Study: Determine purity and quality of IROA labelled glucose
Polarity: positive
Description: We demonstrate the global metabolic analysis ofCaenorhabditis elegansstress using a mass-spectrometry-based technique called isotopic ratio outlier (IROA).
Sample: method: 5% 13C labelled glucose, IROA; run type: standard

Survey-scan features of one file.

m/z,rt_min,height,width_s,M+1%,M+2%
134.063,0.83,1.2e6,3,-,-
279.047,0.83,1.1e6,3,-,-
98.985,0.83,1.5e8,2,-,-
261.037,0.83,7.4e7,3,-,-
262.040,0.83,2.4e7,3,15,2
225.016,0.83,1.8e7,3,-,-
100.989,0.83,1.6e6,3,-,-
296.097,0.83,1.5e6,4,-,-
140.011,0.83,1.1e6,3,-,-
226.019,0.84,5.1e6,3,16,-
150.112,0.84,2.4e6,3,-,-
165.067,0.84,1.3e6,2,-,-
183.005,0.84,1.1e6,3,-,-
271.081,0.84,2.7e6,3,-,-
185.042,0.84,1.3e6,5,-,-
97.029,0.85,2.4e8,2,-,-
198.097,0.85,8.0e7,5,-,-
325.112,0.85,5.4e7,4,-,-
326.116,0.85,3.5e7,4,32,8
199.100,0.85,2.7e7,5,13,-
117.055,0.85,2.6e7,2,-,-
181.090,0.85,1.1e7,5,13,-
169.069,0.85,2.5e6,4,-,-
248.084,0.85,1.3e6,3,-,-
203.028,0.85,1.2e6,4,-,-
145.049,0.85,1.6e8,4,-,-
98.032,0.85,7.3e7,3,12,1
146.053,0.85,5.4e7,4,13,2
128.042,0.85,5.3e7,4,14,2
163.060,0.85,4.4e7,4,-,-
109.029,0.85,3.9e7,4,-,-
164.063,0.85,1.4e7,4,11,-
110.032,0.85,1.3e7,4,15,-
187.079,0.85,4.7e6,5,23,-
289.091,0.85,4.1e6,4,-,-
162.076,0.85,3.7e6,4,-,-
290.094,0.85,3.1e6,3,29,-
116.042,0.85,3.0e6,4,14,-
82.037,0.85,2.9e6,4,-,-
229.070,0.85,2.1e6,3,-,-
161.044,0.85,2.0e6,5,-,-
247.081,0.85,1.9e6,3,-,-
272.084,0.85,1.9e6,3,-,-
87.033,0.85,1.2e6,4,-,-
169.050,0.85,1.2e6,3,-,-
307.102,0.85,1.2e6,3,-,-
85.029,0.86,2.6e8,4,-,-
127.039,0.86,1.6e8,4,-,-
144.065,0.86,1.1e8,4,-,-
86.032,0.86,5.8e7,3,9,-
145.069,0.86,2.5e7,3,10,4
99.044,0.86,2.3e7,4,-,-
204.086,0.86,1.8e7,5,-,-
115.039,0.86,1.1e7,4,-,-
186.076,0.86,9.3e6,4,-,-
118.058,0.86,8.2e6,4,9,-
205.090,0.86,5.4e6,5,-,-
119.034,0.86,3.1e6,5,-,-
70.037,0.86,2.2e6,4,-,-
265.091,0.86,2.1e6,3,-,-
101.024,0.86,2.1e6,4,-,-
147.054,0.86,1.2e6,3,-,-
89.024,0.86,1.1e6,6,-,-
103.039,0.86,1.8e7,4,-,-
226.128,0.86,1.2e7,5,-,-
342.139,0.86,9.2e6,3,-,-
81.034,0.86,9.0e6,4,-,-
100.048,0.86,7.0e6,4,13,-
87.044,0.86,6.7e6,6,-,-
168.065,0.86,6.0e6,4,-,-
343.142,0.86,5.8e6,3,32,8
91.039,0.86,5.2e6,4,-,-
219.047,0.86,3.9e6,4,-,-
179.055,0.86,2.3e6,5,-,-
84.045,0.86,1.8e6,4,-,-
88.048,0.86,1.5e6,4,-,-
71.050,0.86,1.5e6,5,-,-
125.023,0.86,1.4e6,6,-,-
83.050,0.86,1.3e6,5,-,-
220.050,0.86,1.3e6,4,-,-
203.071,0.86,1.3e6,3,-,-
266.095,0.86,1.2e6,3,-,-
126.055,0.86,1.2e6,3,-,-
134.053,0.86,1.2e6,4,-,-
227.132,0.87,4.7e6,5,17,-
104.043,0.87,4.5e6,4,-,-
133.049,0.87,4.1e6,4,-,-
73.029,0.87,2.8e6,4,-,-
143.034,0.87,1.7e6,5,-,-
129.055,0.87,1.7e6,7,-,-
111.044,0.87,1.7e6,6,-,-
180.086,0.87,3.2e7,5,-,-
360.149,0.88,6.8e6,5,-,-
361.153,0.88,4.3e6,5,33,-
113.024,0.88,3.0e6,6,-,-
533.657,0.88,2.4e6,3,107,-
363.100,0.88,2.2e6,4,14,-
379.589,0.89,1.5e6,4,-,-
389.184,0.89,1.3e6,4,-,-
85.029,0.89,1.6e8,2,-,-
365.105,0.89,6.8e7,6,-,-
366.108,0.89,4.4e7,6,31,8
388.181,0.89,2.2e6,4,-,-
381.079,0.89,1.6e6,6,-,-
118.087,0.90,1.4e7,437,-,-
281.572,0.90,4.7e6,5,45,-
281.070,0.90,4.2e6,6,-,-
362.598,0.90,4.0e6,5,24,-
371.101,0.90,3.8e6,6,-,-
371.603,0.90,3.4e6,3,35,-
289.056,0.90,3.0e6,5,-,-
362.096,0.90,2.5e6,5,-,-
166.107,0.90,2.2e6,3,-,-
405.098,0.90,1.3e6,6,-,-
370.584,0.90,1.2e6,4,-,-
382.082,0.90,1.1e6,5,32,-
289.558,0.90,3.0e6,5,48,-
75.045,0.90,2.2e6,6,-,-
93.055,0.90,1.2e6,4,-,-
282.588,0.91,1.2e6,6,-,-
372.105,0.92,2.1e6,5,-,-
379.088,0.92,1.2e6,4,-,-
282.086,0.92,1.1e6,5,-,-
244.079,0.92,4.5e6,4,-,-
245.082,0.92,2.1e6,4,19,-
294.003,0.92,1.9e6,7,-,-
385.092,0.92,1.9e6,6,-,-
386.095,0.92,1.3e6,6,34,-
203.085,0.92,1.2e6,4,-,-
277.089,0.94,3.6e7,4,-,-
278.092,0.94,1.8e7,4,25,3
199.025,0.94,1.2e6,6,-,-
336.098,0.94,1.1e6,4,30,-
335.094,0.94,1.9e6,4,-,-
200.044,0.95,6.0e6,6,19,-
200.546,0.95,3.7e6,6,30,-
233.982,0.95,1.5e6,8,-,-
191.039,0.96,1.3e6,9,-,-
280.995,0.97,1.5e6,6,-,-
140.033,0.97,1.3e6,9,-,-
139.531,0.98,3.4e6,9,-,-
155.054,0.98,3.0e6,3,-,-
151.039,0.99,1.8e6,9,34,-
89.042,1.01,2.4e7,3,-,-
140.068,1.01,8.9e6,20,6,-
208.069,1.01,3.4e6,220,-,-
88.024,1.02,1.6e6,5,-,-
88.024,1.04,1.7e6,2,-,-
185.042,1.05,6.4e6,4,-,-
130.526,1.05,2.3e6,9,-,-
186.045,1.05,2.0e6,4,14,-
142.034,1.06,1.4e6,4,-,-
89.042,1.08,2.5e7,4,-,-
217.068,1.08,9.6e6,4,-,-
218.072,1.08,3.5e6,4,12,-
88.024,1.09,1.7e6,2,-,-
79.019,1.12,7.1e6,67,-,-
70.013,1.12,2.1e6,63,-,-
88.024,1.12,2.1e6,3,-,-
89.042,1.13,2.6e7,6,-,-
89.042,1.14,2.5e7,2,-,-
102.046,1.14,2.0e7,4,-,-
122.019,1.17,4.2e6,201,-,-
141.959,1.20,1.2e7,89,-,-
88.024,1.21,2.2e6,16,-,-
89.042,1.22,2.6e7,4,-,-
102.046,1.22,2.0e7,6,-,-
128.951,1.27,2.7e6,211,-,-
102.046,1.31,2.0e7,4,-,-
89.042,1.31,2.6e7,4,-,-
130.967,1.33,3.5e6,190,-,-
89.042,1.35,2.5e7,2,-,-
89.042,1.41,2.5e7,2,-,-
148.977,1.42,2.7e6,193,-,-
88.024,1.44,1.9e6,5,-,-
234.097,1.46,1.4e6,4,-,-
102.046,1.50,2.0e7,6,-,-
89.042,1.51,2.4e7,2,-,-
89.042,1.53,2.6e7,6,-,-
102.046,1.53,1.9e7,2,-,-
88.024,1.55,1.9e6,5,-,-
102.046,1.63,1.9e7,14,-,-
89.042,1.64,2.5e7,3,-,-
88.039,1.64,4.7e6,200,-,-
84.081,1.65,1.2e7,51,-,-
120.024,1.70,1.9e6,239,-,-
88.024,1.73,2.0e6,11,-,-
88.024,1.77,2.1e6,2,-,-
88.076,1.77,1.2e7,95,-,-
89.042,1.80,2.5e7,6,-,-
88.024,1.82,2.0e6,9,-,-
89.042,1.83,2.1e7,2,-,-
139.982,1.83,3.3e6,231,-,-
88.024,1.96,1.9e6,2,-,-
88.024,1.97,1.9e6,6,-,-
89.042,2.00,2.5e7,10,-,-
84.081,2.01,1.4e7,21,-,-
73.065,2.02,7.2e6,41,-,-
100.076,2.04,1.1e7,65,-,-
70.013,2.05,1.9e6,134,-,-
79.019,2.11,6.5e6,25,-,-
84.081,2.12,1.5e7,4,-,-
81.521,2.12,1.4e6,69,-,-
88.024,2.13,1.9e6,6,-,-
89.042,2.15,2.5e7,3,-,-
89.042,2.18,2.4e7,8,-,-
102.046,2.18,1.8e7,77,-,-
88.024,2.20,1.9e6,4,-,-
88.024,2.29,1.9e6,4,-,-
84.081,2.31,1.6e7,5,-,-
88.024,2.32,1.9e6,3,-,-
84.081,2.37,1.6e7,4,-,-
73.065,2.37,7.5e6,19,-,-
84.081,2.39,1.6e7,3,-,-
88.024,2.40,1.8e6,3,-,-
89.042,2.43,2.3e7,4,-,-
73.065,2.45,7.7e6,2,-,-
84.081,2.45,1.6e7,1,-,-
88.076,2.46,1.2e7,13,-,-
88.024,2.46,1.8e6,1,-,-
84.081,2.46,1.6e7,2,-,-
88.024,2.48,1.8e6,1,-,-
89.042,2.48,2.2e7,3,-,-
73.065,2.48,7.4e6,2,-,-
89.042,2.51,2.3e7,4,-,-
133.536,2.51,1.3e6,186,-,-
84.081,2.52,1.6e7,3,-,-
73.065,2.52,7.5e6,2,-,-
158.961,2.53,7.3e6,263,3,-
73.065,2.55,7.9e6,2,-,-
141.959,2.55,1.1e7,108,-,-
436.342,2.57,1.2e6,354,-,-
84.081,2.58,1.8e7,6,-,-
73.065,2.58,7.6e6,5,-,-
84.081,2.62,1.6e7,2,-,-
84.081,2.65,1.6e7,1,-,-
84.081,2.67,1.7e7,2,-,-
88.024,2.68,1.8e6,2,-,-
73.065,2.71,7.7e6,12,-,-
133.059,2.71,3.0e7,190,-,-
89.042,2.72,2.4e7,10,-,-
88.024,2.72,1.8e6,1,-,-
84.081,2.73,1.7e7,5,-,-
88.076,2.73,1.2e7,14,-,-
204.117,2.76,2.0e6,262,-,-
142.541,2.77,1.7e6,184,-,-
191.062,2.77,1.5e6,181,-,-
186.956,2.81,1.3e6,230,-,-
176.972,2.81,1.2e6,206,-,-
184.986,2.82,2.1e6,198,-,-
73.065,2.84,7.8e6,5,-,-
81.521,2.88,1.6e6,48,-,-
84.081,2.90,1.8e7,6,-,-
88.024,2.90,1.9e6,6,-,-
159.969,2.91,5.2e6,190,-,-
143.997,2.91,1.3e6,278,-,-
84.081,2.94,1.8e7,3,-,-
89.042,2.95,2.0e7,2,-,-
84.081,3.01,1.6e7,1,-,-
88.024,3.02,1.9e6,3,-,-
132.056,3.03,8.7e6,259,-,-
89.042,3.04,2.3e7,10,-,-
232.149,3.04,2.8e6,153,-,-
88.024,3.06,1.8e6,2,-,-
84.081,3.06,1.8e7,1,-,-
73.065,3.06,7.8e6,10,-,-
84.081,3.09,1.7e7,3,-,-
103.076,3.09,1.2e6,232,-,-
88.024,3.12,2.0e6,6,-,-
89.042,3.16,2.1e7,1,-,-
84.081,3.16,1.8e7,3,-,-
88.024,3.18,1.7e6,1,-,-
79.019,3.18,6.1e6,97,-,-
88.024,3.20,1.9e6,2,-,-
73.065,3.21,7.8e6,6,-,-
168.077,3.22,3.6e6,262,-,-
84.081,3.23,1.8e7,4,6,-
88.024,3.23,1.7e6,2,-,-
150.014,3.24,2.5e6,265,-,-
73.065,3.28,7.9e6,12,-,-
88.024,3.29,1.8e6,4,-,-
84.081,3.31,1.8e7,3,-,-
84.081,3.32,1.8e7,1,-,-
84.081,3.34,1.8e7,2,-,-
88.024,3.38,1.6e6,1,-,-
84.081,3.39,1.7e7,2,-,-
88.024,3.40,1.9e6,2,-,-
84.081,3.41,1.7e7,1,-,-
88.024,3.42,1.7e6,1,-,-
84.081,3.44,1.8e7,4,-,-
102.046,3.47,1.5e7,11,-,-
84.081,3.48,1.8e7,4,-,-
88.024,3.48,1.7e6,4,-,-
73.065,3.50,7.9e6,33,-,-
84.081,3.53,1.8e7,3,-,-
88.024,3.53,1.8e6,3,-,-
88.024,3.55,1.6e6,4,-,-
84.081,3.59,1.7e7,3,-,-
102.046,3.64,1.5e7,94,-,-
89.042,3.64,2.0e7,4,-,-
84.081,3.64,1.7e7,2,-,-
88.024,3.64,1.7e6,4,-,-
88.024,3.67,1.6e6,7,-,-
89.042,3.68,1.9e7,3,-,-
90.526,3.72,1.1e7,163,-,-
89.042,3.74,1.9e7,5,-,-
84.081,3.74,1.6e7,3,-,-
84.081,3.77,1.6e7,8,-,-
88.024,3.81,1.5e6,6,-,-
88.076,3.85,1.2e7,18,-,-
89.042,3.90,1.7e7,5,-,-
88.076,3.94,1.2e7,4,-,-
100.076,3.96,1.7e7,114,-,-
89.042,3.96,1.7e7,7,-,-
88.024,4.03,1.1e6,3,-,-
169.080,4.03,1.1e7,151,-,-
84.081,4.04,1.4e7,4,-,-
100.076,4.05,1.8e7,4,-,-
73.065,4.05,6.3e6,109,-,-
100.076,4.07,1.9e7,1,-,-
89.042,4.10,1.5e7,4,-,-
100.076,4.12,2.1e7,5,-,-
84.081,4.14,1.3e7,25,-,-
89.042,4.16,1.4e7,5,-,-
89.042,4.17,1.3e7,2,-,-
100.076,4.19,2.3e7,3,-,-
88.076,4.19,1.2e7,10,-,-
100.076,4.22,2.3e7,1,-,-
90.526,4.24,1.2e7,32,-,-
194.118,4.30,1.5e6,34,-,-
100.076,4.30,2.5e7,5,-,-
88.076,4.32,1.1e7,1,-,-
100.076,4.35,2.7e7,3,-,-
90.526,4.38,1.1e7,11,-,-
100.076,4.39,2.8e7,2,-,-
153.998,4.41,2.5e6,384,-,-
88.076,4.49,1.2e7,2,-,-
240.180,4.49,1.8e6,3,12,-
84.081,4.51,1.1e7,2,-,-
90.526,4.52,1.2e7,2,-,-
81.521,4.55,2.1e6,96,-,-
88.076,4.57,1.2e7,7,-,-
100.076,4.58,3.3e7,2,-,-
145.134,4.59,2.3e6,66,-,-
100.076,4.62,3.6e7,4,-,-
99.513,4.64,1.2e6,147,-,-
90.526,4.65,1.1e7,118,-,-
101.079,4.67,2.3e6,59,5,-
122.058,4.69,1.4e6,59,-,-
100.076,4.70,3.6e7,13,-,-
81.521,4.71,2.2e6,1,-,-
88.076,4.75,1.3e7,10,-,-
81.521,4.75,2.0e6,3,-,-
81.521,4.78,2.3e6,2,-,-
81.521,4.83,2.2e6,5,-,-
88.076,4.86,1.2e7,3,-,-
88.076,4.88,1.3e7,3,-,-
81.521,4.93,2.2e6,5,-,-
88.076,4.98,1.3e7,7,-,-
81.521,4.98,2.1e6,2,-,-
102.034,4.99,1.1e7,51,-,-
81.521,5.01,2.0e6,3,-,-
100.076,5.05,1.8e7,37,-,-
88.076,5.07,1.3e7,3,-,-
88.076,5.13,1.2e7,2,-,-
81.521,5.13,2.1e6,3,-,-
88.076,5.18,1.3e7,7,-,-
81.521,5.18,2.2e6,4,-,-
81.521,5.27,2.1e6,2,-,-
88.076,5.27,1.3e7,5,-,-
89.507,5.29,1.1e6,65,-,-
81.521,5.30,2.1e6,3,-,-
88.076,5.33,1.2e7,2,-,-
81.521,5.33,2.3e6,6,-,-
199.988,5.35,2.0e6,445,-,-
102.034,5.35,1.2e7,21,-,-
88.076,5.38,1.3e7,3,-,-
172.977,5.38,1.6e6,390,-,-
88.076,5.41,1.3e7,1,-,-
102.034,5.44,1.2e7,8,-,-
89.507,5.46,1.2e6,12,-,-
84.081,5.48,8.6e6,32,-,-
81.521,5.56,2.2e6,4,-,-
88.076,5.57,1.3e7,2,-,-
102.034,5.59,1.3e7,6,-,-
88.076,5.59,1.3e7,6,-,-
81.521,5.66,2.4e6,5,-,-
88.076,5.67,1.3e7,2,-,-
81.521,5.71,2.2e6,4,-,-
102.034,5.76,1.4e7,10,-,-
81.521,5.76,2.3e6,3,-,-
102.034,5.81,1.3e7,2,-,-
88.076,5.82,1.3e7,8,-,-
102.034,5.84,1.3e7,2,2,-
88.076,5.93,1.4e7,6,-,-
81.521,5.93,2.3e6,10,-,-
102.034,5.97,1.4e7,8,-,-
81.521,5.97,2.3e6,3,-,-
88.076,5.98,1.3e7,3,-,-
89.507,5.98,1.3e6,28,-,-
